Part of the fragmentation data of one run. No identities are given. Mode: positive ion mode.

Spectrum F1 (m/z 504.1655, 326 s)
504.1675 999
272.0556 819
244.0601 573
273.0588 190
259.0981 105
245.0644 82
229.0867 73
274.0685 68
183.0786 60
486.1517 60
201.0405 58
281.0794 52
261.1051 51
242.0809 39
501.2625 39
229.0392 36
185.0996 34
308.1268 33
275.0641 32
159.0857 31
144.0603 30
243.1322 27

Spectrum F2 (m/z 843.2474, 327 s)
455.1319 999
456.1366 261
425.0858 194
411.1060 169
440.1079 95
457.1402 50
426.0875 48

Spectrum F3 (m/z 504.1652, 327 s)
272.0567 999
504.1665 982
244.0582 559
273.0646 231
259.1015 227
229.0840 202
281.0792 175
201.0420 144
260.1013 102
171.0788 92
486.1548 81
245.0580 76
276.1183 75
272.0002 72
216.0620 65
258.0741 65
147.1156 58
231.1086 58
258.8651 54
467.2899 52
401.0995 51
265.9590 50

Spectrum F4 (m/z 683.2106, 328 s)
455.1314 999
425.0834 251
456.1345 205
440.1079 141
426.0886 49
457.1323 36

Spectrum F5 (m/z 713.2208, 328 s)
455.1310 999
456.1347 331
425.0842 229
440.1095 157
426.0899 58
457.1401 43

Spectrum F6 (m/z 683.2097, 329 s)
455.1308 999
425.0829 301
456.1366 273
440.1066 206
426.0866 65
457.1380 53
441.1142 33

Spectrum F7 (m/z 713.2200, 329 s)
455.1314 999
456.1341 310
425.0840 240
440.1079 113
426.0841 55
457.1354 43
441.1116 30

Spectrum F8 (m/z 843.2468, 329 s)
455.1307 999
456.1346 180
425.0833 158
411.1066 140
440.1056 92
457.1375 55
794.4135 51

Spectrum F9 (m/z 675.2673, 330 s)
675.2678 999
633.2565 556
573.2314 249
349.1393 225
472.1728 196
634.2570 171
635.2617 165
545.2401 110
575.2455 93
601.2274 93
497.1803 85
457.1598 74
350.1516 69
444.1726 66
574.2341 64
474.1859 57
471.1553 49
473.1756 47
229.0817 46
529.2018 45
458.1547 42
485.1745 40

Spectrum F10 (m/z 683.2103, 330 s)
455.1306 999
456.1352 215
425.0856 171
440.1071 133
427.1015 82
425.1199 52
426.0867 46
457.1355 45
256.1487 30

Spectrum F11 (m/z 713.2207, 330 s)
455.1307 999
456.1322 231
425.0813 209
323.1468 146
440.1046 74
259.0930 70
710.2577 58
177.0532 51
283.1237 39
441.0970 38
711.2499 38
711.3279 35
411.1089 35
694.1758 34
397.0872 33
491.6669 31

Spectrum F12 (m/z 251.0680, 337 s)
251.0678 999
233.0559 123
232.0342 110
237.0301 99
234.1630 91
107.0840 71
218.0357 71
195.0589 66
121.0602 63
133.0980 58

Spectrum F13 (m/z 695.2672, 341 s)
323.1461 999
395.1107 701
365.0616 230
324.1499 163
396.1173 115
441.1145 103
380.0867 77
437.1898 52

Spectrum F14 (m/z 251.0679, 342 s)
251.0686 999
195.0612 106
234.0512 99
219.0606 87
137.0979 85
110.9720 74
187.0661 72
211.1158 63
162.0223 59
187.1299 57
84.9593 51
107.0854 38
249.1723 27

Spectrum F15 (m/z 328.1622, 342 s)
326.1393 999
270.0767 782
328.1613 631
271.0942 540
297.1110 388
268.0595 383
239.0699 382
285.1108 380
228.0650 255
242.0805 251
241.0477 211
259.0967 187
253.0864 165
211.0749 162
240.0716 155
255.0654 137
272.1026 101
286.1136 101
203.0335 97
227.0663 94
243.0859 93
155.0854 93

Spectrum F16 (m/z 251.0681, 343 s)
251.0696 999
107.0826 59
184.0238 40
157.1091 32
131.0024 31
188.0146 30
209.1146 26
223.0168 26
238.0659 25
173.0990 24
241.0517 24
128.9539 23
132.9481 23
171.0443 23
191.1743 22
148.1195 22
201.0314 22
232.0779 22
111.0193 19
241.0345 19
195.0624 16
115.9578 15

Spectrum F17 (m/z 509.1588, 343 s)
281.0789 999
251.0684 664
299.0926 260
282.0886 139
252.0767 126
507.2557 74
269.0865 67
258.0852 61
281.9408 55
507.2282 47
506.3184 45
413.0631 44
465.2031 43
340.1095 40
240.9252 39
283.0868 38
322.1069 38
289.1317 37
177.0420 36
233.0851 35
290.0589 35
228.1697 33

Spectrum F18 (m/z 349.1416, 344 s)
349.1427 999
275.1998 130
229.0865 38
81.0688 35
107.0870 35
189.0444 35
201.9914 34
199.0991 31
243.1168 30
338.0638 30
205.2004 28
221.0560 28
253.1041 28
111.0766 26
177.0539 26
285.0473 26
311.0833 26
173.0049 25
163.1369 24
318.0488 24
331.0471 23
145.0290 23

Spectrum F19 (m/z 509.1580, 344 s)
281.0798 999
251.0679 459
299.0916 184
282.0823 164
269.0744 114
506.2314 62
252.0668 47
251.0089 43
371.0992 40
400.1122 39
229.0849 38
212.0605 32
421.1833 32

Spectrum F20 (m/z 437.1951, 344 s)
437.1970 999
435.2806 288
243.0666 234
403.0948 226
323.1435 208
201.0470 201
355.1352 198
229.0911 183
337.1187 165
231.0986 158
411.0657 158
339.2279 155
351.0359 155
353.0982 151
119.0357 147
209.0798 147
287.0904 147
285.0417 144
324.1655 144
333.0582 144
82.9440 140
135.0720 140

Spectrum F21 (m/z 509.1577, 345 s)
281.0791 999
251.0692 526
252.0690 146
269.0774 86
299.0865 64
253.0779 62
282.0851 62

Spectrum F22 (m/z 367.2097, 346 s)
367.2102 999
165.0198 107
365.1479 66
365.2174 47
290.0100 45
249.1003 39
270.1512 38
353.1935 37
229.0898 35
240.0510 31
251.0521 31
282.0857 31
227.0722 31
327.1643 31
173.1451 30
291.1088 30
338.1215 30
344.0802 30
347.0251 29
232.0410 27
308.1136 27
346.0905 26

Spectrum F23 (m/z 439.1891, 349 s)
439.1903 999
358.1642 460
358.6654 208
228.0565 93
277.1358 89
147.0296 89
158.9970 67
131.0010 66
293.0561 52
156.0363 51
359.1673 46
317.1813 35
219.0121 30
191.0313 29
318.1867 29
263.0539 26
321.0480 26
411.0643 24
196.1095 23
149.0123 23
219.0507 23
360.1647 23

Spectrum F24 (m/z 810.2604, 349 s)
810.2625 999
706.2111 611
514.1100 255
724.2210 211
544.1680 204
515.1136 171
324.1365 151
529.1342 151
707.2253 138
338.1058 129
339.1034 109
725.2214 107
310.0669 101
340.1160 101
530.1346 97
545.1656 96
380.0519 85
341.1271 82
525.2128 77
786.6111 74
268.0555 71
317.0762 71

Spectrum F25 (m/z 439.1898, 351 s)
165.0189 999
439.1913 703
423.1840 591
385.1241 184
358.1622 161
145.0671 137
367.1187 129
131.0053 117
357.2001 100
175.0367 97
437.2200 95
149.0137 94
277.1313 91
285.1083 91
93.0718 89
426.6554 86
183.0283 84
378.0840 84
359.7967 80
147.0307 77
272.0588 77
327.1115 75

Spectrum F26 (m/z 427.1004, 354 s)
427.1050 999
259.0954 214
425.2152 209
169.0515 112
425.1508 110
213.0131 108
235.0925 106
313.1486 106
219.0537 101
270.1585 101
258.0750 99
129.0438 97
255.1378 95
358.1452 92
379.1154 92
405.1185 90
107.0839 88
196.9907 83
367.1871 83
387.1138 83
109.1010 81
108.0905 79

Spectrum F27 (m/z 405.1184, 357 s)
405.1198 999
375.0757 410
403.1396 344
347.0750 270
373.0924 251
357.0609 179
335.1243 150
390.0991 99
332.0502 95
376.0781 83
317.0252 73
141.0211 57
403.1855 57
183.0262 55
358.0609 52
319.0919 50
315.0514 48
334.1170 46
374.0977 44
289.0267 43
290.0336 43
259.0952 42

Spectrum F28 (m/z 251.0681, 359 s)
251.0703 999
195.0666 274
241.0562 166
138.0173 156
139.0779 156
235.0252 149
186.0113 132
111.0814 115
190.0374 105
226.2043 105
245.0514 98
189.1524 91
107.0717 88
193.0853 88
244.0319 85
249.1099 61
207.0200 41

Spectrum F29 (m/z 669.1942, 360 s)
411.1044 999
437.1930 371
438.1963 286
412.1106 245
441.1136 53
345.2392 52
413.1215 51
439.1923 49
243.1753 42
281.0779 41
119.0873 38
415.2091 36
349.1361 33

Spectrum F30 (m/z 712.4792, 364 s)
280.2639 999
298.2743 725
281.2675 213
299.2794 150
119.0844 42
250.2537 41
262.2543 39

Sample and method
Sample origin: Citrus sinensis
MS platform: maXis 4G
Preparation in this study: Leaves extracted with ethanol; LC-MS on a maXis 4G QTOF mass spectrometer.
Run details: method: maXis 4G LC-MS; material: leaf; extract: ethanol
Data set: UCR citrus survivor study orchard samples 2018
